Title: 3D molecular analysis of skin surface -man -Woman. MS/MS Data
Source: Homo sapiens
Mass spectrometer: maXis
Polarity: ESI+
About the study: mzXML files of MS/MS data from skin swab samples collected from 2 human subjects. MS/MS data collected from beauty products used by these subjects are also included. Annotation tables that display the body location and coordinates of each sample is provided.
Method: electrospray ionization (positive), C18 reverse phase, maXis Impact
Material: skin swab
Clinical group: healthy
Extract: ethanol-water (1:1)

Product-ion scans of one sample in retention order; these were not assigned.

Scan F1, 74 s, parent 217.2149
157.0464 / 70; 158.9247 / 36; 159.9171 / 100; 174.9923 / 66; 183.1065 / 91; 203.1391 / 89

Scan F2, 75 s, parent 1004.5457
164.9304 / 31; 409.8794 / 25; 492.8740 / 26; 516.7731 / 27; 524.7785 / 20; 619.1802 / 18; 706.6945 / 15; 746.9021 / 25; 771.7617 / 39; 798.2816 / 21; 872.3467 / 17; 906.8443 / 23; 911.9087 / 16; 922.0314 / 18; 943.9979 / 100; 945.0486 / 24; 945.9969 / 19; 949.5499 / 16

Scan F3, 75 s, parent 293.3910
142.1281 / 52; 157.8079 / 43; 160.1338 / 100; 161.1347 / 32; 162.0605 / 30; 162.9686 / 40; 186.9281 / 43; 187.9960 / 40; 203.0427 / 33; 205.9850 / 56; 230.8262 / 64; 237.0682 / 43; 252.1473 / 53; 261.0366 / 40; 274.2191 / 49; 277.2198 / 51; 291.1216 / 46; 291.2181 / 54

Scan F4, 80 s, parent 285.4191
82.9396 / 81; 103.0962 / 57; 106.0567 / 64; 112.0256 / 77; 112.9944 / 57; 113.1446 / 60; 120.0100 / 64; 121.1068 / 61; 123.1120 / 57; 149.1331 / 100; 166.9752 / 63; 191.0336 / 64; 193.9935 / 59; 199.0025 / 63; 239.2020 / 59; 245.7550 / 59; 247.2429 / 64; 283.1606 / 71

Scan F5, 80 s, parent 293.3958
82.0180 / 39; 102.0865 / 31; 142.1161 / 23; 160.1303 / 100; 183.1197 / 33; 186.9768 / 19; 219.0156 / 27; 235.0502 / 31; 237.2180 / 31; 251.0329 / 32; 273.2113 / 28; 291.2230 / 35

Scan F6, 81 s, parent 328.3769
161.1320 / 23; 166.9808 / 19; 221.9880 / 21; 246.8418 / 32; 267.2615 / 28; 285.2740 / 100; 285.3042 / 28; 286.2831 / 16; 299.0131 / 25

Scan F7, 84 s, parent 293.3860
84.8825 / 19; 98.0994 / 21; 140.1046 / 13; 158.9169 / 12; 160.1317 / 100; 161.1320 / 16; 169.8937 / 16; 176.0115 / 20; 185.0960 / 10; 202.9488 / 20; 224.9804 / 13; 236.9423 / 16; 273.2131 / 15; 274.2187 / 15

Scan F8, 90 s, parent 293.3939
84.9412 / 58; 140.1045 / 62; 141.1120 / 61; 160.1332 / 64; 160.9677 / 70; 161.1319 / 48; 199.8398 / 74; 206.9481 / 95; 208.0545 / 53; 223.9518 / 68; 243.1913 / 100; 247.0542 / 89; 250.9476 / 55; 253.1621 / 95; 273.2147 / 65; 273.9055 / 67; 274.2086 / 53; 291.2282 / 68

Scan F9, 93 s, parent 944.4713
156.9440 / 61; 331.9881 / 72; 463.0479 / 48; 587.9399 / 50; 646.5189 / 50; 685.7769 / 85; 727.7584 / 44; 730.9020 / 63; 757.5376 / 72; 760.7283 / 80; 768.2326 / 48; 792.8367 / 52; 795.7753 / 100; 809.7397 / 78; 810.4647 / 78; 827.1016 / 54; 875.8107 / 74; 907.2388 / 63

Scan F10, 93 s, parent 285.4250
121.1002 / 100; 135.0797 / 80; 160.9123 / 70; 201.1839 / 48; 227.0925 / 39; 227.2095 / 62; 229.2174 / 73; 243.0270 / 64; 243.2287 / 73; 248.9439 / 68; 267.1574 / 55

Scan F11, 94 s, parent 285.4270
120.9579 / 73; 131.0037 / 71; 153.1212 / 81; 193.9931 / 37; 209.7715 / 10; 212.2573 / 81; 223.1100 / 71; 226.9965 / 83; 227.0834 / 87; 237.0065 / 65; 247.2482 / 100; 265.2030 / 23

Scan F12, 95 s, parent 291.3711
111.1260 / 38; 112.1098 / 40; 154.1595 / 43; 160.1303 / 100; 162.9175 / 33; 232.9347 / 41; 272.8890 / 33; 273.2170 / 42; 289.2500 / 12; 289.2771 / 27; 289.3042 / 13

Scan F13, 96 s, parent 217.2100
118.9443 / 49; 174.9677 / 90; 177.0081 / 39; 186.9223 / 86; 189.1242 / 100; 193.0243 / 86; 198.0016 / 67; 208.0631 / 88; 213.9012 / 90; 215.0941 / 76

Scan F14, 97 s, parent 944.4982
263.2850 / 85; 418.1463 / 96; 536.8024 / 65; 558.7218 / 69; 560.6849 / 96; 568.0212 / 77; 713.4913 / 75; 729.8427 / 75; 744.3367 / 85; 773.2541 / 94; 780.2972 / 94; 794.9054 / 81; 795.3262 / 73; 797.3477 / 90; 807.8723 / 100; 823.8201 / 83; 826.4150 / 77; 840.3966 / 88

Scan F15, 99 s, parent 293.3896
98.0974 / 17; 123.0436 / 11; 140.0339 / 12; 142.0994 / 19; 142.9641 / 19; 160.0603 / 15; 160.1315 / 100; 161.1456 / 22; 162.1362 / 15; 170.9015 / 21; 193.0160 / 10; 205.0116 / 16; 221.9316 / 20; 222.9585 / 14; 223.0238 / 17; 227.0295 / 15; 259.0884 / 11; 273.2146 / 11

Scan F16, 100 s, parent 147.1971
84.9761 / 38; 97.0891 / 52; 110.9751 / 34; 111.0905 / 38; 112.9014 / 5; 115.0319 / 100; 120.0537 / 30; 126.9522 / 34; 128.9463 / 31; 128.9893 / 44; 129.0525 / 26; 129.1136 / 76; 129.9379 / 45; 130.9674 / 25; 131.9552 / 15; 132.0032 / 35; 138.1167 / 53

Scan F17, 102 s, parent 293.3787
142.1210 / 36; 157.0415 / 43; 160.1307 / 100; 161.1347 / 32; 161.1600 / 5; 251.0742 / 29; 260.3009 / 5; 273.2181 / 47

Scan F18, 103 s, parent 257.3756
131.0062 / 100; 142.1305 / 91; 151.0039 / 96; 166.9745 / 79; 182.9477 / 71; 185.9813 / 80; 186.9759 / 91; 187.1703 / 96; 192.9168 / 66; 196.9673 / 68; 215.2278 / 25; 217.9364 / 86; 236.9640 / 55

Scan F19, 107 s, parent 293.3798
99.9507 / 43; 117.0768 / 37; 160.1299 / 100; 161.1295 / 45; 177.9466 / 20; 180.8837 / 28; 203.0311 / 37; 211.0416 / 41; 214.9591 / 23; 233.1565 / 58; 247.0638 / 37; 251.9670 / 51; 253.8783 / 27; 265.7640 / 43; 273.2103 / 62

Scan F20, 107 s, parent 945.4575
246.2263 / 52; 547.8400 / 83; 574.7037 / 67; 648.9497 / 65; 657.9323 / 52; 744.2335 / 40; 841.0370 / 58; 863.8273 / 100; 883.7844 / 75; 887.8648 / 67; 925.5563 / 48; 942.6817 / 65; 943.9162 / 10

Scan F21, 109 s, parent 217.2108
128.9802 / 86; 138.9975 / 81; 140.9136 / 77; 146.9914 / 68; 149.0977 / 82; 149.8226 / 75; 157.0961 / 93; 160.9199 / 100; 167.0014 / 90; 171.9566 / 91; 176.0670 / 72; 177.0029 / 97; 177.0347 / 82; 177.9466 / 75; 186.9687 / 95; 192.9940 / 65; 201.0879 / 67; 215.1662 / 65

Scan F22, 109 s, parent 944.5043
245.1129 / 44; 406.7548 / 57; 442.7861 / 65; 527.8181 / 42; 557.3633 / 7; 618.8131 / 57; 747.9946 / 46; 758.8799 / 100; 785.9601 / 46; 800.1763 / 32; 841.6949 / 32; 844.2079 / 46; 845.5845 / 43; 898.4617 / 64; 906.7892 / 28

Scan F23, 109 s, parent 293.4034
84.0815 / 30; 102.0885 / 21; 126.9656 / 31; 127.0957 / 27; 141.1121 / 20; 160.1327 / 100; 165.0503 / 27; 182.8802 / 21; 189.0202 / 23; 207.9312 / 24; 222.9496 / 23; 232.9469 / 20; 238.9681 / 25; 245.0662 / 24; 267.8604 / 23; 272.1140 / 30; 274.9111 / 23; 291.2231 / 21

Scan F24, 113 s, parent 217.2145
112.9902 / 74; 128.9847 / 72; 130.9924 / 72; 147.1822 / 82; 161.8958 / 60; 174.9968 / 63; 176.9950 / 86; 193.0150 / 90; 198.0438 / 75; 199.1346 / 88; 201.9722 / 53; 207.0772 / 100; 214.9329 / 81

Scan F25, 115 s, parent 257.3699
95.0918 / 73; 98.9784 / 54; 120.9537 / 75; 149.1294 / 96; 160.1360 / 75; 184.9852 / 100; 190.8935 / 79; 197.9123 / 79; 215.9172 / 83; 219.0069 / 65; 237.2121 / 19; 237.8346 / 23

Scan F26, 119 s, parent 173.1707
115.0340 / 79; 126.9432 / 50; 132.0078 / 78; 140.1047 / 95; 151.9369 / 74; 155.0702 / 66; 155.1049 / 100; 157.9998 / 88; 158.1147 / 79; 171.0577 / 64

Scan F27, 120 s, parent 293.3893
115.9558 / 40; 160.1298 / 100; 162.1466 / 35; 162.9864 / 38; 183.1334 / 28; 207.1375 / 29; 251.0647 / 43; 273.2143 / 76

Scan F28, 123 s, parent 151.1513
95.0511 / 76; 109.0968 / 8; 110.9752 / 62; 112.9501 / 41; 120.0255 / 70; 121.0435 / 100; 128.1028 / 76; 131.0062 / 56; 131.9988 / 36; 135.0221 / 12

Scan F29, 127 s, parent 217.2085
177.9997 / 69; 189.1243 / 73; 199.9525 / 100

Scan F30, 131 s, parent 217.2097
86.8796 / 32; 128.9826 / 94; 131.1360 / 21; 153.9597 / 62; 169.9588 / 51; 174.9548 / 100; 174.9893 / 70; 176.8046 / 98; 180.9963 / 77; 195.0091 / 75; 199.9921 / 81; 201.0057 / 91; 201.1164 / 89; 212.9685 / 77; 215.0352 / 81; 215.1782 / 75

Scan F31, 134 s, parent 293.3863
115.0362 / 24; 140.1024 / 23; 144.1133 / 43; 160.1327 / 100; 161.1322 / 34; 236.9089 / 33; 264.9021 / 20; 273.2281 / 33; 291.1249 / 36; 291.2166 / 34

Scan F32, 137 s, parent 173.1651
78.1034 / 100; 96.9343 / 54; 100.0742 / 56; 113.9398 / 78; 115.0384 / 78; 126.9141 / 63; 128.8741 / 27; 128.9848 / 90; 130.0060 / 78; 131.0084 / 86; 149.0056 / 27; 158.0004 / 61; 158.1129 / 76

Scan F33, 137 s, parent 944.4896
508.8245 / 52; 603.8380 / 95; 660.9374 / 60; 679.8448 / 74; 699.3976 / 55; 724.9382 / 62; 773.1219 / 31; 809.0158 / 64; 827.5544 / 53; 827.6174 / 16; 837.7805 / 72; 844.9431 / 62; 855.4853 / 100; 856.7312 / 22; 862.3491 / 57; 881.2256 / 28; 916.9447 / 67; 920.4609 / 22

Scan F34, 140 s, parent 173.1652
115.9385 / 90; 118.0260 / 92; 133.9226 / 100; 134.9988 / 18; 156.0628 / 82; 171.0681 / 82

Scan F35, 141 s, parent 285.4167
107.9669 / 57; 178.1059 / 56; 189.1243 / 53; 193.0604 / 44; 194.0043 / 57; 194.9960 / 73; 209.1957 / 46; 221.0434 / 62; 225.1119 / 54; 227.9960 / 49; 228.9916 / 64; 244.2322 / 52; 244.9417 / 100; 247.0983 / 49; 249.2109 / 58; 255.9020 / 49; 267.2551 / 54; 283.1619 / 61

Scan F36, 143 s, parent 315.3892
149.0590 / 57; 166.9809 / 64; 197.1516 / 74; 198.8259 / 60; 210.7527 / 9; 212.1590 / 64; 221.0316 / 72; 226.8798 / 55; 235.2456 / 72; 242.9993 / 92; 257.2439 / 66; 287.0211 / 45; 298.9170 / 100

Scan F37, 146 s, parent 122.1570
96.0800 / 71; 105.0347 / 69; 110.9646 / 73; 113.9630 / 100; 120.0776 / 54

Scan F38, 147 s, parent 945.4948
168.0599 / 18; 317.8146 / 17; 368.9771 / 17; 441.9450 / 21; 678.8381 / 13; 701.9727 / 18; 702.5949 / 13; 721.5289 / 23; 763.3430 / 15; 763.8653 / 24; 766.0006 / 13; 775.9012 / 18; 816.3383 / 19; 818.4375 / 21; 824.7284 / 23; 845.5093 / 17; 915.5827 / 16; 943.9869 / 100

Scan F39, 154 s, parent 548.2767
201.9184 / 43; 217.9627 / 37; 235.9235 / 45; 366.8970 / 47; 400.2000 / 36; 405.2594 / 43; 432.2605 / 19; 457.9709 / 44; 465.1183 / 56; 489.9887 / 36; 507.1469 / 36; 514.1072 / 54; 514.8429 / 40; 519.2045 / 32; 526.4933 / 44; 526.9832 / 100; 527.4891 / 16; 537.3696 / 32

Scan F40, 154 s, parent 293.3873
80.0871 / 5; 93.8715 / 11; 116.9585 / 21; 160.1322 / 100; 160.9932 / 10; 161.1329 / 14; 163.9709 / 13; 197.9935 / 12; 201.0063 / 5; 232.9539 / 15; 235.0504 / 11; 248.0471 / 9; 255.9308 / 12; 273.2141 / 21; 275.1754 / 10; 291.1927 / 8

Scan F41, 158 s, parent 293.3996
82.0524 / 12; 115.9665 / 12; 122.9357 / 13; 140.1060 / 9; 146.9748 / 9; 160.1320 / 100; 160.1588 / 11; 161.1398 / 10; 175.1207 / 7; 198.1000 / 11; 207.9775 / 8; 208.9715 / 16; 238.9316 / 8; 268.0562 / 8; 269.3054 / 8; 273.2207 / 10; 274.2144 / 9; 291.1862 / 8

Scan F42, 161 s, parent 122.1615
93.0424 / 71; 103.9527 / 27; 105.0694 / 81; 106.0650 / 67; 110.9731 / 100; 120.0407 / 62

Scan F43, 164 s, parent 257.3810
109.1072 / 63; 125.0940 / 61; 139.9542 / 67; 145.0130 / 57; 150.9625 / 31; 153.1290 / 63; 160.1891 / 53; 169.9693 / 57; 173.9746 / 47; 203.0513 / 63; 215.0033 / 33; 217.0123 / 63; 221.0349 / 44; 236.9397 / 61; 239.1459 / 78; 239.1994 / 33; 255.1232 / 100; 255.2630 / 56

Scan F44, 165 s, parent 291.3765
98.8558 / 46; 98.9746 / 40; 124.9560 / 44; 140.1096 / 47; 146.1187 / 46; 158.1131 / 38; 160.1293 / 100; 183.8344 / 41; 196.0526 / 34; 229.9928 / 38; 235.0507 / 60; 253.0963 / 40; 273.2185 / 36; 275.1592 / 42; 289.1255 / 40; 289.2126 / 71

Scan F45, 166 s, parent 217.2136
90.8730 / 64; 123.0085 / 59; 128.9894 / 92; 131.0040 / 70; 170.1041 / 58; 170.9824 / 44; 173.0755 / 44; 175.0101 / 100; 175.0759 / 63; 177.9469 / 77; 184.9908 / 83; 192.9998 / 89; 194.8734 / 39; 215.0673 / 73

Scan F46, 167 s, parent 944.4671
277.0600 / 78; 309.1554 / 56; 424.8381 / 55; 428.8669 / 55; 485.8444 / 50; 595.0786 / 52; 707.5145 / 61; 742.5361 / 100; 745.3040 / 50; 753.7914 / 72; 756.3996 / 62; 759.5331 / 67; 790.4356 / 55; 794.2836 / 62; 818.5806 / 67; 854.4265 / 75; 865.5425 / 75; 869.5690 / 58

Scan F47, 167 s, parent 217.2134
89.8969 / 66; 129.9879 / 59; 153.9350 / 11; 163.0778 / 27; 173.9876 / 39; 174.9928 / 100; 175.0127 / 83; 198.0859 / 36; 199.9470 / 55; 215.0920 / 58

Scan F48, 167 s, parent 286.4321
104.9838 / 77; 129.9312 / 63; 215.1256 / 27; 224.0326 / 100; 242.9776 / 61; 250.9859 / 73; 255.0880 / 71; 261.0237 / 47; 273.0933 / 65; 283.9919 / 63; 284.2938 / 44

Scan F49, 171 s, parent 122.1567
106.0611 / 67; 115.0193 / 100; 120.0648 / 84

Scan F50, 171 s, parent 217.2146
104.9839 / 26; 125.9857 / 65; 128.9895 / 74; 133.9169 / 55; 135.0823 / 70; 174.0324 / 43; 174.9918 / 59; 176.1123 / 16; 176.9556 / 57; 177.9602 / 100; 189.0891 / 43; 192.9971 / 48; 199.1798 / 57; 215.0900 / 41; 215.1462 / 78

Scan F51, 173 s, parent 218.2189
131.0040 / 98; 148.0018 / 100; 156.0308 / 63; 195.9579 / 92; 204.2524 / 87

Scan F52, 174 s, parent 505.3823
167.1894 / 63; 207.0230 / 68; 241.9399 / 70; 320.1927 / 52; 322.2254 / 70; 340.0311 / 72; 350.9451 / 52; 386.9688 / 100; 394.8528 / 55; 394.9042 / 58; 410.0529 / 62; 410.4035 / 82; 410.9721 / 82; 415.2859 / 98; 433.2380 / 83; 445.0046 / 57; 463.0401 / 90; 473.3820 / 67

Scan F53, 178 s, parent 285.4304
113.9865 / 67; 164.9150 / 69; 195.9995 / 100; 203.0454 / 12; 225.1090 / 63; 232.9320 / 63; 242.9776 / 39; 261.0107 / 71; 266.1342 / 61; 267.1414 / 82; 282.0303 / 24; 283.1676 / 65

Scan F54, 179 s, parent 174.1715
120.1083 / 98; 135.0036 / 60; 138.1194 / 100; 140.1024 / 60; 155.8518 / 8; 158.0029 / 82; 159.9372 / 9; 168.8090 / 31

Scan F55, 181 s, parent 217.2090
77.1026 / 56; 159.0753 / 70; 168.9383 / 100; 174.9838 / 65; 199.0927 / 59; 215.0878 / 85

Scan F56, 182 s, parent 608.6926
289.9685 / 67; 395.1295 / 39; 489.3025 / 80; 505.1956 / 61; 519.8990 / 100; 526.2109 / 70; 547.2448 / 89; 575.2103 / 61

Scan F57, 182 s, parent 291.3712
140.1025 / 48; 143.1310 / 33; 158.1155 / 30; 159.8064 / 28; 159.9850 / 39; 160.1322 / 100; 208.9859 / 46; 216.7807 / 37; 217.0445 / 35; 248.0503 / 32; 253.0044 / 49; 271.1994 / 45; 272.1111 / 72; 274.2158 / 44; 275.2283 / 47; 276.2592 / 11; 289.1337 / 36; 289.2138 / 65

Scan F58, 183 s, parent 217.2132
91.0647 / 68; 100.0742 / 78; 115.0725 / 60; 130.9629 / 80; 142.9834 / 100; 143.1333 / 96; 156.0630 / 98; 156.9193 / 100; 174.9890 / 98; 175.9431 / 32; 175.9933 / 90; 177.0058 / 68; 186.9471 / 92; 192.9997 / 60; 200.7723 / 18

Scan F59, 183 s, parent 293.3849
88.9598 / 89; 106.8925 / 64; 114.1247 / 79; 126.1018 / 66; 127.9384 / 49; 160.1335 / 74; 161.1372 / 100; 176.9211 / 91; 177.9309 / 70; 187.2274 / 79; 210.9406 / 83; 218.8775 / 64; 227.9482 / 81; 234.0205 / 92; 236.9702 / 77; 245.9488 / 79; 273.2084 / 68; 274.7498 / 77

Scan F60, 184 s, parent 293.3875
100.0582 / 13; 131.0790 / 11; 139.1055 / 22; 140.1070 / 17; 141.9999 / 13; 160.1309 / 100; 161.1377 / 39; 162.1414 / 15; 175.0047 / 15; 175.0231 / 13; 205.0321 / 21; 206.9741 / 17; 215.9434 / 17; 229.9743 / 11; 252.2483 / 26; 273.2176 / 18; 275.0498 / 15; 291.1893 / 12

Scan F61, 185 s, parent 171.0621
110.9708 / 94; 112.9564 / 42; 113.0240 / 60; 126.0280 / 71; 130.9628 / 56; 148.0137 / 100; 149.0152 / 42; 150.1395 / 48; 151.9565 / 54; 157.9853 / 94

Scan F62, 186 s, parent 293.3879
105.0714 / 20; 140.1098 / 19; 140.9468 / 17; 143.0214 / 15; 158.0128 / 23; 160.1311 / 100; 161.1347 / 21; 162.0857 / 11; 165.9540 / 19; 169.9691 / 21; 176.9395 / 16; 195.9409 / 12; 202.0429 / 24; 230.9198 / 18; 237.2213 / 15; 259.0951 / 25; 273.2118 / 33; 291.1877 / 20

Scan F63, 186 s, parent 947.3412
549.9568 / 34; 565.7712 / 42; 645.3663 / 29; 659.0050 / 49; 734.5868 / 29; 743.9735 / 36; 805.3693 / 36; 814.9693 / 39; 827.7775 / 29; 832.0653 / 36; 834.1443 / 31; 849.8375 / 37; 859.0215 / 29; 887.0415 / 28; 941.1984 / 38; 943.9945 / 100; 944.9962 / 72; 945.0604 / 44

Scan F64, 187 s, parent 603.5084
225.9158 / 64; 247.0077 / 62; 285.8594 / 69; 298.9618 / 69; 342.8104 / 59; 344.3004 / 47; 386.9607 / 71; 388.1947 / 60; 450.8242 / 47; 484.8668 / 69; 492.4234 / 100; 499.9095 / 67; 509.0130 / 45; 510.9138 / 59; 510.9497 / 66; 513.0569 / 41; 533.5806 / 91; 547.0583 / 40

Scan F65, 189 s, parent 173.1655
115.0383 / 58; 115.9578 / 75; 124.9581 / 67; 130.0060 / 56; 131.9294 / 100; 131.9982 / 86; 137.0201 / 69; 158.1204 / 90

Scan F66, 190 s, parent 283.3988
111.0758 / 44; 125.1004 / 30; 149.0104 / 58; 151.0845 / 40; 181.1542 / 55; 185.0041 / 55; 191.0172 / 42; 209.7516 / 6; 222.0267 / 46; 224.1278 / 47; 225.1060 / 42; 243.2257 / 46; 244.9915 / 54; 247.2328 / 45; 261.1682 / 39; 265.2466 / 100; 270.8813 / 46; 281.1454 / 57

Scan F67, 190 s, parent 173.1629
90.9735 / 70; 128.1680 / 100; 171.0551 / 52

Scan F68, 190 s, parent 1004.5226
380.9988 / 34; 454.1339 / 37; 603.2366 / 40; 724.7237 / 37; 730.9616 / 29; 745.9230 / 38; 754.0315 / 31; 764.7899 / 47; 849.3792 / 44; 855.2581 / 36; 855.9099 / 49; 860.7193 / 50; 888.7964 / 29; 943.5132 / 44; 943.9928 / 100; 944.9999 / 57; 958.8059 / 35; 960.6244 / 28

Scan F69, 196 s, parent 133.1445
107.0715 / 80; 111.0653 / 100; 113.9738 / 64; 123.0150 / 91; 131.0016 / 59

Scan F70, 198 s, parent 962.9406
373.1934 / 30; 419.1559 / 45; 617.9520 / 36; 632.0995 / 33; 638.9115 / 26; 665.7129 / 31; 738.5228 / 37; 778.8690 / 29; 787.8354 / 34; 858.0936 / 39; 860.1816 / 25; 864.4003 / 28; 870.9061 / 33; 894.8270 / 27; 896.3752 / 36; 948.1143 / 32; 959.9609 / 100; 960.0143 / 53

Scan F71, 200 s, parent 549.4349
122.0327 / 75; 225.1717 / 100; 250.9070 / 73; 260.9078 / 75; 360.3973 / 62; 383.8823 / 95; 392.9922 / 70; 407.9076 / 89; 409.7140 / 93; 434.7962 / 71; 446.0626 / 100; 460.9909 / 86; 465.0284 / 71; 473.9314 / 88; 492.4983 / 75; 500.9153 / 86; 513.9089 / 68; 526.9958 / 91

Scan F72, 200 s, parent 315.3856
77.9610 / 60; 109.1112 / 8; 129.0661 / 56; 203.0199 / 45; 215.0059 / 51; 232.0793 / 100; 237.9850 / 58; 245.1068 / 67; 252.9789 / 55; 256.0008 / 85; 313.1073 / 15; 313.2165 / 14; 313.2959 / 56; 313.3644 / 16

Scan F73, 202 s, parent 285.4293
135.0382 / 44; 155.0678 / 33; 188.9576 / 24; 189.1053 / 35; 208.0979 / 40; 238.2123 / 30; 243.2258 / 100; 266.0693 / 54; 267.2585 / 32; 283.1141 / 39; 283.2581 / 43

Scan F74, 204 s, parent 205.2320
91.9822 / 10; 114.9978 / 44; 141.0106 / 43; 144.1349 / 29; 145.9826 / 14; 169.0236 / 37; 178.1165 / 100; 179.1219 / 31; 184.9691 / 36; 185.0990 / 48; 185.1261 / 50; 186.0124 / 57; 188.0068 / 34; 188.2307 / 17; 196.1360 / 38
